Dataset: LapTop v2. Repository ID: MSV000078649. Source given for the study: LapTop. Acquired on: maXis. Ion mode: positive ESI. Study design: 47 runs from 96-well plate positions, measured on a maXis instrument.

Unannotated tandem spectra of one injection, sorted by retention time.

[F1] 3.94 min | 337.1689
m/e, relative abundance
96.993, 14
109.066, 13
111.037, 13
111.075, 14
114.943, 13
116.060, 16
125.046, 15
142.081, 19
145.059, 13
151.089, 13
153.093, 14
159.120, 16
165.057, 13
184.088, 16
193.099, 13
198.069, 15
200.117, 13
202.133, 13
249.035, 15
300.358, 14
334.226, 15
335.181, 100

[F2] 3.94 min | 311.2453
m/e, relative abundance
115.051, 41
153.067, 25
165.071, 59
166.074, 22
183.079, 40
184.088, 20
191.084, 20
202.075, 23
203.085, 24
211.075, 100
215.085, 36
216.091, 24
218.074, 31
219.082, 32
231.115, 29
237.095, 19
243.079, 29
249.092, 29
253.083, 25
257.094, 20
259.109, 31
277.123, 21

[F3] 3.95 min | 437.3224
m/e, relative abundance
109.066, 14
115.052, 14
157.983, 16
165.066, 14
167.071, 14
169.082, 14
181.046, 24
184.096, 14
242.102, 18
249.064, 16
295.154, 16
319.189, 14
333.209, 14
365.219, 23
367.201, 15
373.220, 17
417.257, 23
419.285, 15
420.277, 15
430.891, 16
435.236, 100
435.267, 95

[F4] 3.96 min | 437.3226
m/e, relative abundance
95.087, 14
105.071, 14
111.081, 19
121.068, 21
131.050, 20
131.084, 16
157.065, 19
167.071, 17
167.089, 20
203.064, 17
283.144, 15
303.087, 17
331.053, 14
377.234, 26
378.228, 16
391.205, 14
419.233, 20
419.277, 34
420.275, 20
434.289, 15
435.234, 100
435.270, 49

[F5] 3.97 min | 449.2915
m/e, relative abundance
123.080, 25
139.074, 56
149.098, 27
167.071, 26
168.078, 26
193.082, 24
227.129, 39
241.087, 27
243.137, 22
245.139, 49
249.145, 25
259.112, 35
265.139, 24
267.154, 22
276.163, 25
277.138, 33
333.163, 38
335.182, 56
336.184, 25
429.216, 29
433.255, 59
447.240, 100

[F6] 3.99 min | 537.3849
m/e, relative abundance
123.077, 22
137.058, 30
251.125, 26
281.075, 22
282.094, 25
293.138, 22
298.074, 23
319.146, 24
328.125, 25
365.032, 23
379.210, 24
419.239, 25
463.268, 33
477.276, 30
478.286, 22
517.277, 28
518.305, 23
519.327, 37
520.321, 36
534.293, 24
535.317, 100
535.399, 23

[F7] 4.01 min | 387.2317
m/e, relative abundance
61.991, 46
91.050, 66
105.072, 86
107.082, 50
109.105, 45
111.081, 46
117.068, 44
130.127, 46
131.058, 52
143.087, 59
148.052, 67
149.060, 64
161.060, 50
171.050, 45
195.077, 53
211.079, 100
223.091, 66
252.081, 63
289.140, 50
295.103, 66
305.089, 45
359.427, 50

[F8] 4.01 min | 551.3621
m/e, relative abundance
151.071, 30
177.055, 37
177.087, 33
191.148, 39
230.092, 32
276.113, 31
279.166, 31
309.167, 36
321.167, 55
323.152, 31
325.167, 38
325.203, 37
335.178, 36
347.179, 47
409.224, 28
433.221, 28
435.226, 53
489.188, 28
493.274, 100
522.344, 32
531.286, 57
549.302, 83

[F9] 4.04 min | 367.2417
m/e, relative abundance
48.054, 54
109.126, 56
111.928, 51
115.054, 70
137.052, 59
138.878, 69
145.095, 56
150.084, 51
151.080, 54
167.071, 54
177.089, 52
184.077, 59
191.120, 60
192.108, 52
205.088, 61
211.076, 59
236.079, 53
237.058, 54
253.075, 57
307.185, 100
319.168, 56
349.203, 63

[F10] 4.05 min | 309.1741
m/e, relative abundance
102.046, 46
103.055, 44
105.070, 39
107.050, 34
115.055, 58
119.048, 61
128.061, 41
137.058, 40
147.043, 100
153.067, 37
157.064, 35
162.068, 56
165.068, 32
166.076, 26
177.070, 30
178.076, 76
179.086, 39
181.064, 36
205.069, 28
207.079, 85
214.064, 27
235.074, 70

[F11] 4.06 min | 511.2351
m/e, relative abundance
165.088, 32
171.120, 27
185.043, 37
195.141, 27
210.081, 26
281.185, 31
309.142, 33
317.173, 31
331.132, 26
333.107, 100
333.147, 29
334.114, 32
339.178, 27
349.186, 30
353.185, 26
453.243, 28
468.097, 29
491.258, 28
492.304, 32
496.166, 59
497.179, 60
509.295, 72

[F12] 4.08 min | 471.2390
m/e, relative abundance
103.053, 15
115.052, 15
131.046, 14
133.064, 21
147.043, 33
147.078, 14
152.063, 15
161.060, 34
162.068, 66
163.071, 14
175.072, 14
179.082, 19
187.075, 14
207.080, 22
229.086, 24
235.075, 56
236.080, 20
255.101, 18
267.100, 21
277.121, 29
309.149, 100
310.154, 33

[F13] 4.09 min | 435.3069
m/e, relative abundance
123.043, 54
124.114, 42
145.074, 46
167.070, 56
181.048, 58
181.068, 41
207.103, 39
251.126, 39
251.159, 50
263.125, 43
291.195, 54
317.178, 37
333.176, 42
335.176, 58
363.173, 41
377.231, 41
415.165, 37
415.269, 37
417.262, 100
418.259, 58
419.259, 65
433.253, 75

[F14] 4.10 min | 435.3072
m/e, relative abundance
131.088, 25
165.098, 27
167.066, 29
171.120, 25
185.068, 29
217.131, 26
221.117, 30
223.093, 33
227.096, 28
251.116, 41
277.092, 28
319.147, 41
319.197, 34
335.182, 98
377.179, 28
377.227, 46
378.265, 26
417.260, 49
419.273, 49
420.275, 37
433.217, 67
433.255, 100

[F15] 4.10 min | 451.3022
m/e, relative abundance
121.100, 12
135.083, 14
211.080, 13
235.092, 9
250.112, 11
251.123, 20
279.162, 10
317.176, 12
333.217, 9
335.184, 100
336.185, 24
337.176, 11
349.197, 25
359.235, 10
377.191, 14
378.200, 13
391.242, 11
393.222, 22
394.224, 17
433.256, 26
449.205, 15
449.249, 63

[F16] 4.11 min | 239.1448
m/e, relative abundance
75.051, 8
95.091, 12
98.904, 8
103.054, 8
104.909, 9
105.033, 100
105.060, 8
106.037, 18
107.049, 10
129.020, 8
145.079, 8
150.135, 8
152.037, 11
153.076, 9
156.035, 10
162.063, 8
163.073, 13
165.072, 9
179.064, 9
182.067, 9
196.087, 10
237.097, 10

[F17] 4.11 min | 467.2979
m/e, relative abundance
105.072, 26
151.099, 16
161.089, 18
165.827, 15
185.085, 17
192.081, 15
195.117, 16
233.117, 19
236.082, 15
237.045, 15
251.123, 100
252.127, 26
261.107, 30
265.139, 28
267.115, 16
349.193, 15
351.186, 15
447.241, 19
449.247, 19
464.268, 37
465.260, 22
465.276, 30

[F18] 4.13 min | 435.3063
m/e, relative abundance
111.039, 27
123.047, 40
135.045, 28
155.075, 34
167.076, 24
173.091, 26
175.071, 34
191.102, 34
201.135, 26
218.082, 27
235.096, 28
251.127, 53
291.191, 30
335.184, 77
336.182, 43
377.228, 88
378.242, 27
417.262, 65
418.262, 24
421.270, 38
433.215, 72
433.257, 100

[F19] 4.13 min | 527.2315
m/e, relative abundance
111.050, 42
121.065, 67
123.042, 64
133.102, 63
145.100, 42
151.126, 49
161.094, 78
199.100, 42
261.127, 51
267.159, 49
303.197, 41
364.123, 100
365.136, 88
366.134, 49
381.143, 42
385.193, 62
423.955, 41
495.294, 45
509.171, 48
524.349, 61
525.228, 50
525.305, 77

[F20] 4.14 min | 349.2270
m/e, relative abundance
103.065, 32
105.066, 34
109.062, 53
116.062, 33
119.089, 37
120.093, 39
133.102, 56
141.073, 36
155.095, 40
156.087, 34
157.107, 34
160.093, 34
173.069, 37
189.127, 33
209.114, 47
235.093, 37
251.127, 51
290.047, 36
291.159, 47
329.179, 36
335.085, 34
347.181, 100

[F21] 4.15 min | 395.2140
m/e, relative abundance
105.072, 42
109.099, 39
111.029, 41
120.111, 49
133.104, 55
136.096, 41
144.092, 43
151.076, 49
159.118, 40
165.088, 46
172.126, 40
175.071, 43
177.059, 65
187.125, 40
203.186, 41
215.129, 40
250.094, 48
281.158, 53
301.251, 43
309.112, 41
321.141, 43
393.223, 100

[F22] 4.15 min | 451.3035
m/e, relative abundance
151.075, 20
167.071, 15
211.137, 16
231.787, 13
235.095, 13
249.108, 18
251.127, 64
291.160, 17
305.180, 15
309.167, 34
335.181, 88
336.181, 44
377.193, 20
393.226, 43
415.245, 13
432.243, 20
433.252, 26
434.259, 28
435.275, 14
448.278, 16
449.209, 18
449.252, 100

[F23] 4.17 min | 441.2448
m/e, relative abundance
63.060, 13
91.052, 15
112.946, 12
133.031, 13
147.079, 12
152.115, 12
153.096, 16
165.138, 13
177.047, 19
189.128, 13
197.078, 20
205.132, 25
211.095, 19
235.007, 12
240.101, 13
255.161, 19
261.108, 100
262.129, 13
267.120, 45
283.159, 13
438.236, 12
439.203, 14

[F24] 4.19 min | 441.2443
m/e, relative abundance
95.048, 11
120.047, 11
123.045, 24
124.050, 17
125.000, 11
141.116, 11
143.087, 11
165.057, 14
167.076, 13
167.107, 12
179.034, 11
205.127, 13
208.143, 14
222.079, 12
228.054, 11
245.115, 38
253.089, 11
261.110, 100
262.111, 20
263.115, 15
267.120, 14
427.207, 11

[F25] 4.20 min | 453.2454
m/e, relative abundance
97.065, 9
171.050, 11
191.106, 8
193.140, 9
207.154, 8
209.077, 21
210.079, 15
222.103, 9
224.000, 9
249.155, 8
252.126, 11
261.114, 11
265.096, 10
276.156, 9
288.066, 9
318.173, 11
335.181, 36
377.198, 10
433.259, 24
435.253, 9
450.251, 15
451.264, 100

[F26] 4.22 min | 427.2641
m/e, relative abundance
73.889, 27
107.088, 62
123.080, 31
131.091, 28
133.072, 27
137.133, 28
165.058, 47
169.079, 28
187.108, 29
187.174, 26
193.136, 27
211.063, 28
211.092, 100
212.037, 29
217.142, 32
227.128, 34
245.145, 41
261.111, 35
267.120, 62
324.250, 27
366.131, 34
425.256, 40

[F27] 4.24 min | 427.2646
m/e, relative abundance
105.072, 72
117.068, 61
123.047, 49
123.084, 45
135.092, 43
142.074, 41
148.083, 45
159.080, 42
162.107, 41
179.000, 53
205.127, 60
205.153, 48
211.088, 100
223.132, 68
227.132, 77
239.121, 49
262.115, 45
267.118, 41
284.137, 52
285.073, 46
345.226, 41
425.262, 50

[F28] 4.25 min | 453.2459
m/e, relative abundance
100.052, 13
135.078, 12
145.101, 13
148.016, 12
152.123, 11
160.128, 13
160.993, 12
205.050, 19
209.077, 14
209.105, 11
235.090, 18
236.106, 12
261.107, 23
264.136, 15
285.124, 18
291.113, 13
301.162, 11
305.168, 13
333.199, 12
433.256, 37
450.250, 15
451.267, 100

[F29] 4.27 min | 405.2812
m/e, relative abundance
97.101, 22
107.086, 31
108.088, 19
111.080, 22
125.098, 36
145.098, 22
147.982, 15
153.091, 19
157.098, 19
171.103, 100
172.107, 28
189.109, 20
217.141, 81
227.127, 73
228.131, 23
245.137, 67
291.156, 21
295.194, 36
369.238, 32
387.235, 34
403.203, 28
403.239, 19

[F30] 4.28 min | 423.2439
m/e, relative abundance
123.081, 52
135.075, 94
157.090, 47
173.069, 51
174.109, 53
179.034, 81
181.836, 55
197.124, 74
217.134, 50
219.158, 48
229.923, 55
261.112, 55
277.181, 51
311.087, 50
321.206, 54
344.088, 50
346.190, 58
351.190, 59
407.250, 50
420.238, 52
421.211, 90
421.258, 100

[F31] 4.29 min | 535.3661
m/e, relative abundance
109.101, 25
124.050, 27
187.111, 33
207.098, 30
251.120, 29
261.108, 47
267.157, 32
291.151, 32
335.177, 27
379.207, 28
417.224, 30
419.239, 44
420.246, 45
433.268, 27
435.220, 39
447.275, 29
459.272, 26
475.312, 26
477.279, 42
517.314, 42
519.323, 40
533.313, 100

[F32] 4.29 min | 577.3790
m/e, relative abundance
131.084, 50
163.067, 34
165.054, 39
181.081, 32
213.115, 36
261.109, 34
294.098, 32
307.147, 39
323.177, 31
337.196, 100
338.201, 74
341.144, 32
375.230, 39
461.249, 36
461.283, 41
463.262, 35
465.286, 32
517.277, 35
519.282, 39
559.313, 31
561.332, 36
575.316, 97

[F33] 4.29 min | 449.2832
m/e, relative abundance
124.835, 23
167.071, 23
171.102, 36
191.108, 28
197.109, 29
202.077, 25
227.130, 32
267.151, 38
333.164, 48
334.181, 34
347.152, 23
347.190, 34
375.177, 40
387.221, 26
389.223, 27
391.205, 33
391.237, 40
413.227, 29
419.239, 47
433.256, 35
447.231, 100
447.272, 67

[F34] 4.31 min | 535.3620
m/e, relative abundance
123.076, 22
133.063, 21
191.108, 21
251.126, 32
261.108, 24
264.126, 21
275.116, 19
291.156, 24
309.168, 26
331.182, 19
333.153, 23
335.184, 29
377.192, 19
401.240, 19
417.227, 35
419.240, 25
437.255, 21
475.264, 23
477.273, 25
519.329, 31
532.309, 19
533.306, 100

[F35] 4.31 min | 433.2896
m/e, relative abundance
105.068, 76
107.088, 47
108.024, 47
119.087, 78
133.061, 45
151.073, 67
173.093, 45
175.165, 45
176.077, 45
179.029, 52
210.958, 48
246.194, 48
293.131, 47
295.156, 52
328.176, 48
341.714, 49
347.209, 48
375.206, 100
377.220, 83
416.252, 58
431.189, 61
431.238, 78

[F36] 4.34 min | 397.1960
m/e, relative abundance
105.076, 8
117.067, 10
119.047, 16
123.042, 12
131.091, 9
147.044, 23
151.039, 15
151.106, 13
153.093, 12
161.097, 11
163.039, 16
167.079, 9
175.039, 100
176.042, 16
189.052, 17
189.091, 11
190.054, 11
205.052, 17
245.116, 36
245.147, 9
246.125, 14
327.088, 24

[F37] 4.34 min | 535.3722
m/e, relative abundance
111.041, 20
121.098, 21
142.079, 26
163.109, 23
165.094, 26
173.132, 29
191.113, 20
193.122, 20
207.136, 27
233.112, 20
249.149, 32
277.152, 25
281.145, 22
363.221, 21
377.187, 34
477.273, 34
483.316, 26
517.314, 39
520.328, 26
532.293, 24
533.307, 100
533.409, 22

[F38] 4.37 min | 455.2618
m/e, relative abundance
93.070, 34
105.066, 32
115.054, 39
135.080, 37
153.072, 43
159.037, 43
169.102, 44
171.103, 35
206.073, 38
211.092, 100
220.089, 48
225.061, 36
235.078, 46
245.135, 56
252.075, 43
266.095, 44
267.121, 74
281.129, 39
293.154, 31
311.174, 44
339.099, 38
453.286, 45

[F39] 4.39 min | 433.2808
m/e, relative abundance
93.069, 4
97.100, 14
105.068, 3
107.085, 10
111.081, 3
117.065, 4
125.095, 26
135.080, 8
153.090, 10
163.075, 3
171.102, 52
189.110, 7
227.128, 100
228.130, 25
245.139, 57
246.141, 8
397.219, 14
398.222, 5
399.250, 3
415.231, 18
417.257, 7
431.253, 4

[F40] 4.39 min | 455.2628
m/e, relative abundance
117.069, 55
119.085, 44
121.098, 44
125.094, 64
137.058, 59
145.101, 44
171.101, 48
197.060, 44
203.107, 40
209.045, 44
211.095, 100
226.069, 46
227.061, 59
229.090, 43
231.082, 69
239.092, 46
245.068, 47
245.139, 49
253.132, 45
267.120, 70
283.092, 64
285.123, 46

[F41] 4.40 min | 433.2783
m/e, relative abundance
97.101, 21
107.087, 7
117.071, 4
117.092, 3
125.096, 23
126.099, 6
135.080, 5
145.065, 3
153.090, 6
171.101, 55
172.105, 9
189.109, 10
227.128, 100
228.130, 15
245.138, 49
246.140, 12
397.221, 7
398.232, 4
415.232, 14
416.237, 4
417.253, 3
431.244, 3

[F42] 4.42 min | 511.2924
m/e, relative abundance
124.998, 40
126.103, 30
135.119, 47
137.040, 29
143.114, 30
163.078, 35
170.100, 36
181.120, 38
211.087, 28
227.062, 29
245.139, 41
255.135, 32
267.120, 70
268.119, 46
293.155, 29
323.146, 45
349.198, 38
451.282, 34
465.322, 33
491.264, 34
508.347, 39
509.311, 100

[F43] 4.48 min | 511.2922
m/e, relative abundance
105.036, 31
105.067, 30
121.115, 31
123.043, 55
126.094, 30
159.115, 43
173.094, 52
184.071, 44
189.127, 50
247.113, 32
255.186, 34
267.116, 64
269.159, 31
285.147, 31
305.181, 31
323.149, 54
339.090, 32
341.170, 30
372.291, 30
435.276, 43
447.266, 33
509.318, 100

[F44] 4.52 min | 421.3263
m/e, relative abundance
95.056, 18
108.090, 23
109.064, 19
146.094, 17
147.090, 20
168.090, 18
172.113, 20
173.147, 18
181.073, 18
183.099, 17
195.093, 20
205.053, 17
247.206, 26
264.207, 18
349.200, 18
353.095, 24
361.231, 26
403.281, 34
404.284, 18
419.244, 77
419.271, 100
419.476, 18

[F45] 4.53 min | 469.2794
m/e, relative abundance
77.892, 47
105.066, 42
107.083, 42
117.075, 48
120.071, 44
121.113, 45
128.060, 50
133.101, 44
137.061, 52
146.033, 46
146.113, 48
147.081, 45
181.065, 48
195.102, 45
197.020, 45
207.108, 60
211.098, 100
267.118, 52
333.198, 65
349.179, 48
467.215, 98
467.261, 45

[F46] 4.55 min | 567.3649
m/e, relative abundance
107.085, 11
121.065, 14
123.042, 14
166.097, 11
167.068, 13
177.052, 11
177.129, 14
211.131, 11
221.142, 13
233.117, 15
235.132, 12
245.134, 14
251.124, 34
277.135, 11
309.166, 15
323.190, 11
349.155, 16
395.159, 16
451.235, 12
564.365, 22
565.308, 22
565.369, 100

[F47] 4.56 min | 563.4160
m/e, relative abundance
184.066, 28
191.106, 24
199.134, 24
213.162, 29
251.123, 53
269.146, 27
279.164, 26
305.164, 34
307.146, 47
321.167, 28
335.185, 26
347.185, 25
349.149, 26
351.175, 28
351.222, 25
361.194, 26
363.210, 25
445.220, 25
447.277, 58
448.270, 32
449.284, 24
561.331, 100

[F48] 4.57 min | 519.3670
m/e, relative abundance
122.074, 34
129.065, 43
137.063, 28
146.103, 30
181.081, 37
209.116, 32
213.165, 31
249.141, 56
275.093, 29
279.146, 40
290.694, 28
293.176, 48
307.145, 49
337.157, 32
351.230, 37
363.213, 52
376.674, 30
405.243, 37
419.233, 46
461.300, 31
501.315, 42
517.295, 100

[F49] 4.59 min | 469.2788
m/e, relative abundance
95.062, 57
107.086, 58
119.085, 62
125.095, 89
154.094, 57
163.075, 58
167.035, 82
177.052, 71
177.119, 75
185.128, 80
195.113, 60
206.125, 79
245.097, 95
245.140, 66
261.111, 62
267.160, 76
270.096, 64
281.127, 63
321.167, 60
329.211, 74
466.261, 62
467.276, 100

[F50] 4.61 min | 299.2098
m/e, relative abundance
105.070, 11
106.076, 12
107.090, 11
116.065, 12
120.056, 21
128.055, 22
141.076, 15
150.043, 11
165.075, 11
169.103, 14
175.105, 17
181.826, 11
182.073, 12
183.118, 16
183.171, 11
196.112, 12
199.072, 12
208.097, 11
226.098, 11
240.232, 100
256.134, 13
267.140, 14

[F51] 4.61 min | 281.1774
m/e, relative abundance
105.035, 16
107.049, 27
108.055, 14
115.053, 34
117.069, 20
123.043, 21
130.077, 13
131.049, 14
145.066, 14
152.060, 14
153.068, 21
155.083, 16
165.071, 29
168.054, 15
181.064, 15
183.083, 14
197.059, 23
199.076, 51
207.079, 14
211.075, 100
212.080, 21
213.091, 23

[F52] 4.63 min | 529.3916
m/e, relative abundance
120.050, 35
132.841, 37
133.107, 38
137.021, 33
145.109, 39
171.105, 34
191.096, 32
191.156, 35
215.088, 34
227.172, 34
249.164, 34
253.157, 33
257.131, 46
273.173, 34
281.152, 33
308.096, 34
417.228, 38
433.219, 60
475.271, 43
511.341, 45
527.258, 100
527.338, 96

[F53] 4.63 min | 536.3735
m/e, relative abundance
104.106, 21
149.095, 19
165.090, 15
173.131, 16
184.073, 100
193.118, 16
207.104, 15
251.124, 29
267.150, 14
320.158, 15
333.168, 17
335.184, 49
393.232, 24
419.240, 39
420.242, 20
475.307, 16
477.280, 28
517.313, 14
518.320, 18
519.341, 14
533.310, 46
534.330, 21

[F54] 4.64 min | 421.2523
m/e, relative abundance
90.981, 8
153.041, 8
159.032, 10
163.035, 9
181.065, 8
183.110, 8
204.137, 8
211.089, 11
229.149, 9
231.037, 8
232.142, 8
233.113, 15
237.116, 9
246.232, 8
247.059, 11
271.068, 9
273.175, 9
361.238, 10
418.963, 8
419.168, 8
419.240, 100
421.257, 22

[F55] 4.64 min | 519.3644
m/e, relative abundance
105.068, 25
133.101, 26
142.072, 21
187.106, 26
193.124, 26
207.104, 24
227.136, 22
231.119, 26
249.140, 30
251.124, 31
333.162, 22
333.209, 25
335.182, 59
341.188, 25
363.216, 33
403.202, 34
419.242, 26
461.280, 24
501.318, 50
503.331, 29
516.277, 29
517.308, 100

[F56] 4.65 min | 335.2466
m/e, relative abundance
53.989, 45
95.050, 40
104.999, 55
107.073, 45
117.071, 43
128.060, 63
131.086, 40
135.078, 51
145.069, 46
159.083, 44
169.064, 43
170.100, 41
171.066, 40
175.134, 41
193.135, 41
195.097, 67
212.071, 41
233.150, 45
276.073, 41
296.291, 41
317.208, 59
333.198, 100

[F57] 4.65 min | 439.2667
m/e, relative abundance
97.065, 52
117.066, 40
121.122, 42
125.100, 40
129.077, 48
135.043, 44
197.163, 47
199.131, 43
208.057, 42
209.115, 42
219.078, 48
225.058, 48
235.133, 60
262.113, 42
267.119, 42
277.171, 47
288.066, 42
288.198, 41
337.204, 46
430.672, 45
437.201, 58
437.280, 100

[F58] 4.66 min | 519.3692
m/e, relative abundance
105.070, 29
125.063, 31
133.100, 51
163.113, 24
175.076, 31
223.097, 27
227.144, 29
251.131, 34
323.177, 26
333.163, 25
347.185, 26
351.181, 23
379.210, 24
401.233, 23
419.210, 24
461.275, 24
473.236, 25
475.896, 22
501.312, 38
503.338, 34
516.283, 31
517.309, 100

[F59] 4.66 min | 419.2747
m/e, relative abundance
95.048, 32
99.048, 41
109.062, 31
115.016, 38
171.108, 52
175.108, 36
176.062, 33
179.074, 34
211.094, 72
227.126, 56
233.114, 66
236.195, 31
245.138, 33
254.136, 35
291.193, 32
326.165, 33
333.191, 31
361.247, 33
399.256, 34
403.209, 36
417.218, 100
417.263, 64

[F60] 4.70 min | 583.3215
m/e, relative abundance
95.085, 33
104.072, 33
107.085, 40
157.095, 44
159.114, 40
163.121, 45
175.079, 35
189.049, 35
210.130, 45
212.066, 33
217.044, 48
223.133, 43
249.165, 43
250.117, 35
261.105, 35
267.149, 44
295.160, 37
347.182, 57
395.169, 73
580.344, 100
581.297, 71
581.353, 48

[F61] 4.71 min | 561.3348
m/e, relative abundance
125.057, 81
125.095, 38
129.065, 38
133.104, 40
147.112, 39
153.097, 59
171.101, 99
172.106, 38
185.074, 39
213.111, 41
227.128, 83
239.126, 37
279.132, 39
327.181, 38
345.195, 37
359.214, 39
373.189, 47
397.217, 68
415.239, 58
465.283, 46
503.294, 39
559.323, 100

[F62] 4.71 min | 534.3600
m/e, relative abundance
124.999, 28
184.074, 100
207.098, 27
225.108, 26
250.150, 37
307.185, 26
309.167, 38
317.169, 29
319.148, 37
333.159, 36
335.184, 25
393.230, 58
394.235, 31
417.260, 26
419.234, 25
420.251, 27
435.234, 26
461.240, 26
463.259, 29
478.271, 26
531.281, 42
532.296, 40

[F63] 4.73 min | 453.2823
m/e, relative abundance
92.057, 15
120.877, 14
125.087, 15
135.078, 16
141.099, 15
155.083, 17
157.023, 16
161.126, 15
166.109, 14
173.098, 14
184.085, 15
213.130, 18
240.123, 15
258.018, 16
261.107, 22
267.159, 15
383.201, 27
391.249, 33
433.255, 32
438.100, 17
450.249, 18
451.266, 100
